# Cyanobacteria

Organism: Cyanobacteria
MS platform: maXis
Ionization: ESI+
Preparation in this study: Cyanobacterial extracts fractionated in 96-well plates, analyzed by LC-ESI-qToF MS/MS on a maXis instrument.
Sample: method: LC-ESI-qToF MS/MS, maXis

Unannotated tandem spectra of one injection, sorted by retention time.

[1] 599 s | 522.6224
271.327 / 100
184.889 / 87
479.851 / 86
332.234 / 81
185.894 / 77
221.151 / 77
254.900 / 77
385.168 / 73
389.888 / 73
331.223 / 70
519.839 / 70
485.285 / 69
388.853 / 67
520.324 / 67

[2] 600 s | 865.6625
226.950 / 100
478.323 / 51
227.958 / 48
447.914 / 46
184.892 / 46
238.998 / 43
662.739 / 43
826.503 / 40
855.605 / 39
812.133 / 38
861.590 / 38
623.876 / 37
294.941 / 37
559.899 / 37

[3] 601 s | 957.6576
955.595 / 100
660.360 / 34
659.362 / 29
226.952 / 26
954.666 / 21
701.367 / 17
175.040 / 17
200.955 / 17
227.960 / 15
821.853 / 15
954.583 / 15
405.138 / 14
447.914 / 14
478.314 / 14

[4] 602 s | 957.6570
955.594 / 100
795.560 / 27
701.359 / 25
226.950 / 23
659.366 / 22
314.275 / 20
954.667 / 19
953.562 / 17
554.938 / 17
788.853 / 17
294.948 / 16
430.459 / 15
684.810 / 15
892.335 / 15

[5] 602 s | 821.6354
226.952 / 100
365.817 / 44
158.962 / 43
107.964 / 43
395.895 / 37
416.195 / 37
500.798 / 35
475.268 / 33
690.979 / 33
176.147 / 32
265.969 / 31
173.092 / 31
430.926 / 31
506.783 / 31

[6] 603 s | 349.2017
262.910 / 100
291.737 / 86
305.247 / 84
279.148 / 70
347.165 / 68

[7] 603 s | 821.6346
667.815 / 100
784.455 / 100
678.896 / 93
301.211 / 85
806.313 / 85
752.823 / 84
270.967 / 82
761.633 / 82
332.916 / 80
336.933 / 80
622.877 / 80
819.604 / 78
158.964 / 76
162.045 / 76

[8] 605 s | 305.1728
303.106 / 100
263.162 / 66
227.145 / 56
238.912 / 56
302.217 / 56
231.196 / 54
303.136 / 54
249.182 / 51

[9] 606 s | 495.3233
226.949 / 100
362.924 / 49
158.966 / 37
199.030 / 30
188.104 / 29
486.294 / 29
492.545 / 29
199.129 / 26
288.937 / 26
359.168 / 25
123.941 / 25
290.190 / 25
318.804 / 24
290.963 / 23

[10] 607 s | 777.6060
413.264 / 100
226.951 / 60
385.236 / 50
294.934 / 36
313.271 / 35
391.284 / 34
775.570 / 32
309.129 / 31
775.680 / 30
302.130 / 30
391.213 / 30
773.594 / 30
308.822 / 28
743.483 / 28

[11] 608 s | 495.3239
226.952 / 100
362.926 / 45
492.549 / 28
493.554 / 24
336.816 / 21
294.934 / 21
201.867 / 20
227.955 / 19
158.964 / 18
357.172 / 18
157.083 / 17
395.171 / 17
413.266 / 17
413.815 / 16

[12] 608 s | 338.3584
321.315 / 100
322.322 / 61
212.195 / 29
241.230 / 27
181.161 / 25
156.141 / 23
332.405 / 23
109.101 / 22
303.306 / 21
135.004 / 20
97.100 / 20
163.810 / 19
115.095 / 19
128.112 / 19

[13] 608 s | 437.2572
371.164 / 100
430.277 / 78
434.281 / 78
121.100 / 65
267.154 / 64
419.221 / 63
257.097 / 59
174.077 / 58
149.024 / 57
332.111 / 57
239.278 / 55
435.291 / 54
167.046 / 53
345.083 / 52

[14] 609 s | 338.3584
321.315 / 100
303.305 / 77
322.322 / 29
268.261 / 20
304.305 / 19
191.180 / 18
240.235 / 18
151.147 / 16
275.284 / 14
200.865 / 14
212.203 / 13
326.181 / 13
139.116 / 13
163.150 / 13

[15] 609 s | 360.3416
158.964 / 100
358.232 / 53
226.952 / 49
301.142 / 32
223.019 / 30
90.974 / 29
226.989 / 29
237.143 / 29
305.157 / 27
296.073 / 26
343.208 / 26
267.268 / 25
358.259 / 24
294.941 / 23

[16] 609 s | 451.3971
413.264 / 100
430.805 / 48
449.284 / 43
295.909 / 37
414.262 / 37
320.180 / 33
341.206 / 33
355.913 / 31
153.049 / 30
448.294 / 29
409.314 / 28
407.995 / 27
436.449 / 27
210.111 / 25

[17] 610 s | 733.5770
392.289 / 100
226.951 / 67
391.284 / 62
393.291 / 55
531.422 / 36
604.858 / 36
301.214 / 35
400.211 / 35
464.901 / 34
731.415 / 34
430.904 / 33
407.207 / 32
449.225 / 31
322.878 / 30

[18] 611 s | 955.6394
699.365 / 100
660.361 / 82
953.670 / 74
515.876 / 71
439.314 / 70
659.365 / 67
285.124 / 62
226.950 / 61
379.914 / 61
673.375 / 60
313.273 / 57
685.856 / 55
855.377 / 54
480.558 / 52

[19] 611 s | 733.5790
226.949 / 100
391.284 / 86
566.888 / 84
362.939 / 65
294.931 / 60
151.015 / 51
341.161 / 50
596.990 / 47
478.875 / 46
153.059 / 44
158.961 / 44
194.051 / 41
729.507 / 41
731.519 / 41

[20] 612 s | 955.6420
660.363 / 100
659.360 / 99
522.596 / 76
699.345 / 71
887.633 / 68
574.490 / 67
325.016 / 64
280.232 / 63
226.953 / 59
447.893 / 56
255.984 / 54
481.551 / 53
265.961 / 51
362.926 / 51

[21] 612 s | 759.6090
391.284 / 100
392.280 / 39
755.445 / 22
158.964 / 17
226.952 / 16
689.513 / 16
393.296 / 15
279.164 / 15
757.484 / 15
215.167 / 14
280.176 / 13
668.828 / 12
481.540 / 11
490.863 / 11

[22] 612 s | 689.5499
686.448 / 100
430.910 / 75
687.338 / 59
226.947 / 57
687.744 / 57
226.955 / 55
285.268 / 55
420.889 / 53
346.960 / 51
158.964 / 49
352.142 / 49
487.940 / 49
252.877 / 48
362.922 / 47

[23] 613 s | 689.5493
226.956 / 100
430.914 / 57
384.859 / 54
353.061 / 53
319.237 / 52
306.873 / 51
353.174 / 51
350.874 / 49
521.155 / 49
553.827 / 49
274.252 / 48
400.808 / 48
216.916 / 46
420.223 / 46

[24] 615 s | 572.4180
569.312 / 100
570.312 / 60
570.535 / 25
445.675 / 21
570.426 / 21
400.248 / 19
540.857 / 18
226.948 / 17
569.416 / 17
174.127 / 17
167.081 / 17
210.120 / 17
220.135 / 17
362.923 / 17

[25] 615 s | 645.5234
643.376 / 100
507.162 / 81
268.988 / 80
294.940 / 80
578.431 / 78
442.868 / 77
240.115 / 70
612.865 / 67
642.940 / 67
226.948 / 64
337.853 / 64
158.964 / 63
374.880 / 63
474.096 / 63

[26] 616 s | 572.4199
569.312 / 100
248.130 / 69
202.121 / 61
570.322 / 58
348.139 / 44
461.269 / 37
512.374 / 35
400.243 / 34
460.270 / 34
249.131 / 33
231.129 / 33
436.992 / 33
401.241 / 28
429.281 / 28

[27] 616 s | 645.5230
642.424 / 100
226.951 / 79
601.401 / 73
480.561 / 71
390.846 / 68
158.969 / 64
209.002 / 64
300.009 / 64
241.174 / 61
281.145 / 60
200.957 / 59
172.116 / 56
461.029 / 56
230.941 / 55

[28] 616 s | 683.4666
158.965 / 100
613.330 / 80
90.976 / 70
325.060 / 67
379.924 / 64
226.958 / 60
290.223 / 56
481.220 / 56
431.920 / 55
184.889 / 52
225.115 / 50
276.120 / 49
361.274 / 49
388.868 / 49

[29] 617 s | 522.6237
184.892 / 100
320.866 / 83
270.311 / 82
369.696 / 71
388.866 / 62
150.986 / 61
188.104 / 60
242.846 / 58
520.508 / 58
122.096 / 56
262.130 / 54
235.140 / 52
236.102 / 49
298.347 / 49

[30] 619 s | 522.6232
264.267 / 100
270.321 / 97
520.511 / 88
519.308 / 83
504.307 / 73
263.885 / 72
311.206 / 70
441.267 / 62
503.305 / 62
158.972 / 61
331.273 / 59
485.389 / 58
309.247 / 57
485.279 / 55

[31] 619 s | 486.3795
482.683 / 100
158.963 / 77
205.125 / 67
483.268 / 67
217.100 / 62
373.228 / 62
401.807 / 62
482.819 / 62
484.114 / 62
374.235 / 59
483.558 / 59
484.236 / 59
401.165 / 58
420.785 / 58

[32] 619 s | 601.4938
226.953 / 100
560.494 / 37
599.393 / 35
179.176 / 32
598.395 / 32
311.923 / 30
349.183 / 30
362.940 / 30
471.816 / 30
410.167 / 29
431.908 / 29
158.964 / 27
264.930 / 27
382.831 / 27

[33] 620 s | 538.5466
264.267 / 100
520.510 / 64
521.511 / 42
265.271 / 38
282.277 / 23
536.604 / 22
502.493 / 20
252.269 / 19
503.509 / 13
265.963 / 12
336.929 / 12
491.516 / 9
200.959 / 9
109.095 / 8

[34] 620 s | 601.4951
226.952 / 100
158.962 / 64
599.407 / 61
599.324 / 58
560.505 / 57
430.906 / 53
463.768 / 48
473.295 / 47
434.185 / 46
261.026 / 45
287.136 / 44
288.936 / 42
107.088 / 40
531.012 / 40

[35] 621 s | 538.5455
264.268 / 100
520.506 / 99
521.514 / 44
265.273 / 26
336.932 / 24
536.609 / 23
522.514 / 19
252.276 / 14
226.953 / 14
282.280 / 13
253.271 / 13
292.300 / 11
270.976 / 11
536.335 / 10

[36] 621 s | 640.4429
283.261 / 100
312.313 / 40
371.240 / 39
311.301 / 39
158.964 / 34
375.219 / 33
572.302 / 29
216.101 / 27
237.167 / 27
362.927 / 27
240.917 / 27
495.458 / 27
221.141 / 26
473.256 / 26

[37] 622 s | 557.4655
555.381 / 100
283.154 / 61
554.881 / 56
554.368 / 51
555.570 / 50
388.254 / 49
304.979 / 48
477.960 / 48
282.978 / 47
227.961 / 46
472.897 / 46
265.965 / 45
555.309 / 42
226.949 / 41

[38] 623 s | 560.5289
557.440 / 100
558.441 / 78
515.308 / 24
309.191 / 18
480.246 / 18
216.927 / 17
376.136 / 16
291.869 / 16
235.133 / 15
503.583 / 15
354.962 / 14
282.240 / 14
187.057 / 13
295.956 / 13

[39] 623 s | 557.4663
226.952 / 100
434.118 / 75
522.644 / 70
503.445 / 65
403.688 / 64
95.087 / 62
353.225 / 62
555.330 / 60
288.919 / 59
515.874 / 57
406.969 / 56
555.293 / 56
555.369 / 54
554.372 / 53

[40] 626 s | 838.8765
226.952 / 100
430.912 / 41
566.889 / 19
702.864 / 16
435.248 / 13
634.866 / 13
705.205 / 11
111.039 / 11
118.025 / 11
488.789 / 11
568.928 / 11
485.359 / 10
772.512 / 10
379.921 / 10

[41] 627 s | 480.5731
441.301 / 100
279.241 / 88
442.292 / 87
257.313 / 78
289.187 / 78
447.274 / 77
187.926 / 67
414.273 / 67
195.122 / 65
256.303 / 65
219.022 / 64
241.066 / 64
435.041 / 62
413.271 / 61

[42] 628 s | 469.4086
265.964 / 100
467.532 / 99
172.114 / 97
129.988 / 92
427.278 / 86
467.329 / 86
145.945 / 67
449.199 / 67
168.037 / 66
200.110 / 58
428.315 / 56
333.825 / 55
466.210 / 55
467.222 / 55

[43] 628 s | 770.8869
226.950 / 100
566.889 / 52
498.899 / 34
158.964 / 25
430.910 / 25
702.874 / 25
634.873 / 24
269.994 / 20
296.882 / 20
265.968 / 19
122.098 / 18
409.326 / 18
709.481 / 18
767.487 / 18

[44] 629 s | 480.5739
441.292 / 100
228.265 / 74
226.956 / 60
289.200 / 54
478.274 / 50
120.988 / 48
442.291 / 44
93.930 / 42
307.305 / 42
242.282 / 40
270.315 / 40
459.851 / 39
411.228 / 38
133.082 / 37

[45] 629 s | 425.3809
423.223 / 100
288.929 / 95
409.241 / 93
149.133 / 85
158.962 / 82
312.338 / 82
385.226 / 82
423.300 / 82
151.010 / 80
357.137 / 80
226.949 / 78
256.302 / 78
203.172 / 76
173.005 / 73

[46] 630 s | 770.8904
226.951 / 100
430.914 / 49
498.902 / 46
566.887 / 38
158.963 / 34
634.876 / 26
362.926 / 24
422.985 / 23
564.910 / 23
200.946 / 20
635.906 / 20
768.539 / 20
242.942 / 19
388.000 / 19

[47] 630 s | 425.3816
251.126 / 100
423.213 / 96
422.743 / 94
423.492 / 94
357.159 / 92
173.967 / 87
288.956 / 85
382.341 / 85
288.929 / 81
311.295 / 81
301.141 / 79
158.964 / 70
367.168 / 70
380.856 / 70

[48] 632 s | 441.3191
306.896 / 100
439.232 / 77
372.172 / 65
315.156 / 61
226.970 / 57
412.754 / 48
284.968 / 46
395.280 / 46
223.982 / 42
308.887 / 42
438.286 / 39
302.167 / 38
158.969 / 37
227.954 / 37

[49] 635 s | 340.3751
338.296 / 100
151.147 / 92
271.140 / 90
270.969 / 88
338.344 / 85
326.183 / 83
133.979 / 69
252.797 / 69
336.710 / 69

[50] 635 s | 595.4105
593.450 / 100
362.917 / 80
592.389 / 73
526.293 / 57
171.074 / 56
458.853 / 47
173.078 / 46
430.930 / 43
550.600 / 41
175.082 / 39
456.278 / 37
344.285 / 37
487.808 / 37
497.978 / 37

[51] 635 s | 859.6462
441.298 / 100
442.302 / 31
226.951 / 22
522.600 / 9
158.961 / 9
443.308 / 9
242.923 / 7
362.925 / 7
322.252 / 6
523.596 / 6
566.893 / 6
471.114 / 6
231.090 / 6
416.941 / 5

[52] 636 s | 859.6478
441.298 / 100
442.299 / 29
443.304 / 12
226.955 / 11
430.909 / 6
315.162 / 6
444.298 / 5
444.328 / 4
515.882 / 4
422.232 / 4
859.650 / 4
828.396 / 4
158.964 / 4
778.929 / 4

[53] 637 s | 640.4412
311.286 / 100
569.309 / 91
393.210 / 84
122.065 / 81
506.764 / 81
469.213 / 72
300.983 / 70
362.008 / 70
391.193 / 70
488.863 / 70
123.912 / 67
158.965 / 67
353.862 / 66
364.933 / 63

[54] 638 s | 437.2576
388.909 / 100
434.274 / 91
161.099 / 90
172.116 / 90
184.894 / 90
252.876 / 81
212.196 / 79
199.150 / 76
250.890 / 76
315.172 / 74
368.951 / 67
185.888 / 66
214.271 / 64
214.251 / 62

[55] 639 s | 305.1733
303.136 / 100
303.104 / 65
142.986 / 48
235.060 / 47

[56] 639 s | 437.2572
252.873 / 100
184.891 / 67
320.859 / 66
371.165 / 60
372.157 / 47
434.291 / 47
151.145 / 45
228.261 / 42
315.154 / 42
289.969 / 41
314.928 / 39
434.752 / 38
215.257 / 35
201.067 / 34

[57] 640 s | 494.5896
226.952 / 100
254.282 / 28
128.145 / 26
320.860 / 26
329.244 / 26
203.910 / 23
362.932 / 23
492.556 / 22
354.105 / 21
221.977 / 21
463.768 / 21
430.909 / 20
363.813 / 20
492.787 / 20

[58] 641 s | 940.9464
522.597 / 100
523.602 / 39
362.929 / 18
226.952 / 14
518.554 / 13
870.568 / 12
446.882 / 12
430.910 / 12
441.300 / 12
809.868 / 12
834.731 / 10
443.302 / 10
568.937 / 10
158.963 / 9

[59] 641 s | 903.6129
226.952 / 100
481.555 / 20
430.915 / 18
227.958 / 17
480.543 / 16
158.959 / 15
427.852 / 15
437.176 / 13
285.026 / 13
295.949 / 13
770.847 / 12
362.929 / 12
130.019 / 11
490.457 / 11

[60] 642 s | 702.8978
226.952 / 100
430.912 / 62
158.964 / 31
701.391 / 27
498.901 / 23
362.926 / 23
699.406 / 16
566.883 / 12
637.864 / 12
495.857 / 11
662.477 / 10
371.167 / 10
488.775 / 10
320.871 / 10

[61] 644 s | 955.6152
172.119 / 100
953.695 / 100
430.911 / 91
118.047 / 89
283.155 / 89
522.596 / 89
667.152 / 89
441.230 / 81
651.873 / 81
350.192 / 79
165.012 / 77
686.268 / 77
429.905 / 75
907.095 / 75

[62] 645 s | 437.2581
435.286 / 100
242.272 / 65
315.106 / 57
435.233 / 49
371.167 / 48
369.150 / 44
184.894 / 42
315.151 / 41
354.128 / 41
399.240 / 41
149.017 / 40
185.894 / 40
300.972 / 39
243.290 / 35

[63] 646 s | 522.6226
455.312 / 100
270.313 / 91
184.890 / 77
443.310 / 71
320.862 / 58
441.299 / 56
489.331 / 48
520.592 / 48
174.104 / 47
205.120 / 41
520.374 / 41
271.316 / 39
332.985 / 39
506.057 / 39

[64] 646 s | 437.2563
315.160 / 100
300.959 / 98
166.095 / 73
213.989 / 63
435.352 / 60
155.090 / 58
301.000 / 58
373.164 / 58
232.983 / 57
322.882 / 56
242.146 / 52
434.215 / 52
144.079 / 49
367.199 / 49

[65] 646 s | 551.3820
130.158 / 100
481.267 / 98
298.346 / 70
417.247 / 66
485.811 / 62
417.210 / 60
540.488 / 60
333.218 / 58
107.084 / 57
482.273 / 56
170.060 / 51
415.278 / 50
463.139 / 50
495.269 / 49

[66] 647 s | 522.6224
252.878 / 100
270.316 / 58
184.890 / 53
519.335 / 51
320.864 / 48
455.312 / 48
441.301 / 42
486.311 / 42
519.797 / 36
120.986 / 33
157.123 / 33
385.185 / 33
385.898 / 31
447.005 / 31

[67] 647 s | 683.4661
226.954 / 100
362.923 / 74
593.358 / 60
681.423 / 58
620.481 / 57
234.146 / 56
297.283 / 55
432.289 / 54
388.859 / 52
135.103 / 50
481.887 / 50
580.377 / 50
290.953 / 48
263.154 / 47

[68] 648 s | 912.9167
494.566 / 100
495.567 / 29
226.953 / 23
430.915 / 8
227.956 / 8
910.643 / 8
441.293 / 7
298.000 / 7
252.889 / 7
890.641 / 6
704.875 / 6
909.660 / 6
558.849 / 6
268.956 / 6

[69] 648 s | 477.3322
475.301 / 100
197.000 / 86
364.888 / 86
474.313 / 86
459.282 / 85
306.162 / 83
441.294 / 83
184.894 / 80
389.177 / 74
303.841 / 73
337.154 / 70
118.049 / 67
190.898 / 64
242.297 / 64

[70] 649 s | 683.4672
613.350 / 100
158.968 / 69
226.958 / 66
681.414 / 60
614.350 / 59
265.959 / 56
320.865 / 54
487.365 / 52
671.781 / 51
680.499 / 51
447.110 / 50
601.248 / 50
650.923 / 50
612.359 / 48

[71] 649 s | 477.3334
475.102 / 100
158.967 / 88
135.007 / 86
441.298 / 86
438.822 / 85
412.921 / 82
441.761 / 76
189.153 / 68
474.817 / 68
475.017 / 68
475.386 / 68
104.992 / 67
174.942 / 64
199.098 / 62

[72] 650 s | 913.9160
494.566 / 100
495.571 / 39
226.953 / 19
430.915 / 12
634.874 / 11
496.574 / 10
362.928 / 9
911.573 / 8
158.966 / 8
217.083 / 7
320.857 / 7
910.686 / 7
310.842 / 7
176.977 / 7

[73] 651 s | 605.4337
603.378 / 100
381.147 / 90
401.940 / 73
265.961 / 67
603.438 / 66
545.377 / 57
493.277 / 53
201.073 / 50
225.073 / 47
586.654 / 45
200.955 / 44
469.935 / 44
495.308 / 44
325.084 / 43

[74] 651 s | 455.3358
453.287 / 100
170.983 / 95
452.304 / 90
116.055 / 87
218.925 / 85
352.288 / 82
156.139 / 76
413.263 / 74
229.035 / 71
315.163 / 69
184.889 / 66
381.252 / 63
203.031 / 61
275.159 / 61

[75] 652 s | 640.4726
637.452 / 100
637.975 / 79
226.954 / 69
515.622 / 69
243.178 / 67
232.978 / 63
507.212 / 63
500.904 / 62
507.884 / 59
638.402 / 59
243.935 / 58
437.771 / 58
447.901 / 58
311.941 / 57

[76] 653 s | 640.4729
226.950 / 100
283.261 / 93
638.674 / 60
284.263 / 53
266.991 / 47
554.343 / 44
336.937 / 43
435.169 / 42
158.968 / 40
294.958 / 40
362.922 / 40
637.979 / 40
300.972 / 39
359.277 / 37

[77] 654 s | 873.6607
441.295 / 100
455.312 / 74
226.951 / 53
442.300 / 21
456.313 / 20
438.502 / 19
362.930 / 18
566.880 / 17
265.965 / 15
613.476 / 14
439.503 / 13
443.299 / 12
315.173 / 12
457.277 / 12

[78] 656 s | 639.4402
283.265 / 100
158.964 / 70
311.290 / 47
344.210 / 45
325.069 / 44
569.309 / 43
330.737 / 42
157.085 / 41
227.963 / 41
490.901 / 41
637.343 / 37
160.965 / 37
324.990 / 37
211.076 / 36

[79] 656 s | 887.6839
455.312 / 100
456.314 / 36
362.922 / 18
430.915 / 16
494.581 / 16
431.924 / 15
226.954 / 14
816.544 / 12
232.216 / 12
498.905 / 11
209.045 / 10
719.852 / 10
442.298 / 9
458.328 / 9

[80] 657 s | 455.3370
175.015 / 100
320.866 / 99
221.985 / 90
453.291 / 87
123.125 / 86
413.269 / 84
312.299 / 82
315.160 / 80
188.049 / 79
453.136 / 66
453.790 / 64
216.933 / 63
252.883 / 62
414.263 / 61

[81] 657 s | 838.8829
226.950 / 100
566.887 / 19
158.964 / 16
362.931 / 14
702.875 / 13
634.880 / 10
567.911 / 9
770.553 / 8
265.954 / 7
389.274 / 7
256.962 / 7
424.270 / 7
783.589 / 7
409.313 / 7

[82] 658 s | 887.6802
455.313 / 100
456.317 / 46
494.560 / 20
226.955 / 20
158.963 / 16
457.263 / 14
454.748 / 13
885.633 / 11
438.508 / 11
467.512 / 10
564.398 / 10
456.376 / 10
268.965 / 9
554.327 / 9

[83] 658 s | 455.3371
453.214 / 100
413.268 / 91
175.016 / 43
386.872 / 43
320.864 / 42
288.936 / 41
453.294 / 41
172.009 / 40
408.485 / 39
317.973 / 38
390.257 / 38
182.190 / 37
315.157 / 37
355.995 / 37

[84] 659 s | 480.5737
441.302 / 100
149.023 / 26
442.300 / 24
478.319 / 22
468.046 / 18
215.088 / 17
392.745 / 17
141.139 / 14
443.771 / 14
207.879 / 13
270.312 / 13
369.793 / 13
455.713 / 13
342.928 / 13

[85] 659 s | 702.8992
226.951 / 100
430.917 / 49
158.964 / 36
362.930 / 26
701.391 / 19
566.892 / 18
700.428 / 15
295.023 / 11
634.879 / 11
227.961 / 9
570.909 / 9
636.565 / 9
271.074 / 9
602.513 / 9

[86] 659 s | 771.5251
226.953 / 100
158.966 / 66
498.908 / 54
362.927 / 43
430.913 / 42
566.888 / 34
528.396 / 17
752.608 / 16
498.379 / 15
634.865 / 15
216.930 / 14
456.835 / 14
129.988 / 13
222.217 / 13

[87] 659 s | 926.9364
494.567 / 100
495.571 / 40
226.955 / 17
496.570 / 10
923.008 / 7
457.252 / 6
291.893 / 5
362.932 / 5
265.967 / 5
329.248 / 5
454.295 / 5
456.856 / 4
427.478 / 4
498.822 / 4

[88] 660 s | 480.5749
441.298 / 100
247.147 / 33
442.300 / 27
441.370 / 25
478.788 / 23
257.077 / 22
141.163 / 21
149.019 / 21
279.124 / 20
229.101 / 20
331.172 / 20
344.130 / 20
375.805 / 20
477.321 / 19

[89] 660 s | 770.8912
226.952 / 100
362.928 / 43
634.875 / 39
498.901 / 31
566.889 / 29
430.915 / 21
752.601 / 19
294.941 / 17
158.964 / 16
754.628 / 13
769.015 / 12
736.605 / 11
769.061 / 11
702.864 / 11

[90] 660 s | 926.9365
494.567 / 100
495.570 / 37
226.952 / 24
496.578 / 10
362.928 / 7
923.023 / 5
719.848 / 5
855.836 / 5
284.908 / 4
422.245 / 4
604.519 / 4
651.880 / 4
922.021 / 4
295.040 / 4

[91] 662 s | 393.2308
226.954 / 100
158.961 / 72
349.298 / 51
208.241 / 50
184.889 / 50
149.024 / 46
337.137 / 41
323.081 / 40
391.167 / 39
359.000 / 36
280.165 / 34
207.108 / 33
326.934 / 33
360.982 / 33
